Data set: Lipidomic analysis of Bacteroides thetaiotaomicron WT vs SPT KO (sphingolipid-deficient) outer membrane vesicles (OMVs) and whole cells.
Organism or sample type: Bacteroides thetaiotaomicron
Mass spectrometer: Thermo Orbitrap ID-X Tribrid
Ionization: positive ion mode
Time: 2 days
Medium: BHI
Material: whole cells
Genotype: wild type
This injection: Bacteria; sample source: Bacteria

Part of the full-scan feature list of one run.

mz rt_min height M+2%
348.070 0.46 9.8e4 -
747.755 0.46 9.3e4 -
286.140 0.47 8.8e4 -
288.119 0.48 2.3e5 -
288.192 0.48 1.7e5 -
280.163 0.48 1.4e5 -
357.141 0.48 8.6e4 -
364.162 0.48 7.6e4 -
282.181 0.48 1.0e5 -
267.059 0.49 8.0e4 -
284.099 0.50 1.6e5 -
271.075 0.51 1.8e5 -
226.155 0.51 1.5e5 -
306.081 0.51 1.3e5 -
230.114 0.51 9.0e4 -
322.055 0.51 1.4e5 -
226.045 0.51 7.7e4 -
383.193 0.51 6.9e4 -
220.037 0.51 6.6e4 -
320.172 0.52 1.2e5 -
234.085 0.53 1.0e5 -
290.086 0.55 3.9e5 -
479.187 0.55 7.0e4 -
256.177 0.55 1.4e5 -
269.102 0.55 1.4e5 -
501.169 0.55 8.6e4 -
365.222 0.55 7.4e4 -
248.100 0.56 8.0e4 -
346.970 0.57 2.0e5 -
404.929 0.57 9.2e4 -
324.988 0.57 9.0e4 -
462.888 0.57 7.3e4 -
242.938 0.57 7.2e4 -
268.202 0.59 3.8e5 -
463.222 0.59 1.9e5 -
288.203 0.59 6.6e4 -
233.090 0.59 6.9e4 -
227.103 0.60 9.4e4 -
372.114 0.61 2.6e5 -
346.137 0.61 2.1e5 -
